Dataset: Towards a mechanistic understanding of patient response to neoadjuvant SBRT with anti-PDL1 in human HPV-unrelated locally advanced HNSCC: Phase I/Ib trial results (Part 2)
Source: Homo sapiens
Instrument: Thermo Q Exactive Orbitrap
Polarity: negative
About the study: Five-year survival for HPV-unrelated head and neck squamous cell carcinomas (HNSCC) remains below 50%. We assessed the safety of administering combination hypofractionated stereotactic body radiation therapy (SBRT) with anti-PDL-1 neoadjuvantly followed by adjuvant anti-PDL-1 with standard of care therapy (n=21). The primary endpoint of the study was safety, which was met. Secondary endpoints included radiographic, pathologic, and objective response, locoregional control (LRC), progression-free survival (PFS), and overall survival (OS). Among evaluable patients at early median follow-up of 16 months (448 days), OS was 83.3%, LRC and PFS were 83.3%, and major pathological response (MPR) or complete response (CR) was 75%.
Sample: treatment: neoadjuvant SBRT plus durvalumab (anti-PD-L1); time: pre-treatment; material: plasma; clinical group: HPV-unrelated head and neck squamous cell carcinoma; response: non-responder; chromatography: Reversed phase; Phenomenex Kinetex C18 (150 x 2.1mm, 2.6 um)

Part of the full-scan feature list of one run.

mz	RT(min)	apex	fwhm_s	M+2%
542.830	0.71	5.3e4	6	-
714.905	0.71	5.0e4	3	-
399.954	0.71	4.9e4	5	-
467.942	0.71	4.5e4	5	-
483.916	0.71	4.1e4	4	-
752.904	0.71	2.3e4	3	-
782.893	0.71	2.2e4	2	-
616.929	0.71	1.0e5	5	-
808.835	0.71	3.5e4	3	-
619.891	0.71	2.9e4	2	-
349.061	0.71	2.8e4	3	-
416.922	0.71	2.6e4	4	-
386.940	0.71	2.5e4	4	-
605.875	0.71	2.4e4	2	-
626.830	0.71	2.1e4	3	-
442.894	0.72	1.3e5	7	-
676.846	0.72	4.9e4	4	-
596.840	0.72	3.0e4	3	-
458.906	0.72	2.8e4	4	-
144.972	0.72	2.6e4	4	-
700.890	0.73	5.8e4	5	-
746.791	0.73	3.4e4	4	-
660.873	0.73	2.8e4	4	-
728.860	0.73	2.1e4	2	-
279.953	0.73	1.9e4	3	-
690.831	0.73	1.9e4	1	-
448.840	0.73	1.8e4	4	-
120.926	0.73	1.7e4	6	-
516.827	0.73	1.6e4	1	-
618.887	0.73	1.9e5	4	-
588.898	0.73	1.8e5	4	-
97.039	0.73	1.5e5	48	-
602.913	0.73	1.3e5	4	-
620.846	0.73	1.2e5	4	-
686.875	0.73	1.1e5	5	-
634.862	0.73	1.0e5	4	-
199.069	0.73	9.3e4	8	-
702.849	0.73	7.8e4	4	-
510.881	0.73	7.7e4	6	-
754.863	0.73	7.1e4	3	-
740.848	0.73	6.5e4	3	-
756.821	0.73	6.0e4	3	-
670.901	0.73	6.0e4	4	-
656.886	0.73	5.7e4	3	-
578.869	0.73	5.1e4	6	-
610.817	0.73	5.1e4	6	-
662.831	0.73	4.8e4	4	-
684.917	0.73	4.0e4	5	-
768.878	0.73	3.7e4	3	-
582.848	0.73	3.5e4	3	-
85.039	0.73	3.4e4	17	-
738.889	0.73	3.1e4	3	-
824.808	0.73	2.8e4	2	-
772.794	0.73	2.7e4	3	-
150.066	0.73	2.5e4	6	-
724.875	0.73	2.5e4	2	-
500.884	0.73	2.4e4	2	-
411.982	0.73	2.2e4	6	-
626.790	0.73	2.0e4	4	-
812.819	0.73	1.9e4	2	-
496.949	0.73	1.8e4	2	-
828.794	0.73	1.8e4	1	-
196.946	0.74	1.9e5	7	-
416.883	0.74	1.8e5	6	-
552.858	0.74	1.7e5	5	-
390.881	0.74	1.5e5	7	-
498.886	0.74	1.4e5	5	-
566.874	0.74	1.3e5	5	-
672.860	0.74	1.3e5	4	-
526.855	0.74	1.1e5	6	-
688.834	0.74	9.0e4	4	-
594.843	0.74	8.0e4	6	-
280.908	0.74	7.9e4	6	-
770.836	0.74	6.8e4	3	-
474.842	0.74	5.6e4	6	-
406.854	0.74	5.4e4	6	-
460.865	0.74	4.9e4	6	-
704.808	0.74	4.5e4	4	-
500.843	0.74	4.5e4	5	-
568.832	0.74	4.3e4	4	-
636.820	0.74	4.3e4	4	-
528.853	0.74	4.1e4	5	-
838.823	0.74	4.0e4	3	-
718.823	0.74	3.7e4	4	-
678.804	0.74	3.7e4	4	-
786.809	0.74	3.4e4	3	-
730.819	0.74	3.3e4	4	-
486.868	0.74	3.3e4	3	-
822.850	0.74	3.2e4	3	-
554.857	0.74	3.0e4	3	-
476.839	0.74	3.0e4	4	-
542.868	0.74	2.9e4	3	-
512.879	0.74	2.8e4	5	-
307.923	0.74	2.8e4	3	-
636.860	0.74	2.6e4	3	-
357.029	0.74	2.6e4	4	-
281.073	0.74	2.5e4	3	-
622.844	0.74	2.3e4	3	-
612.815	0.74	2.2e4	3	-
606.871	0.74	2.2e4	3	-
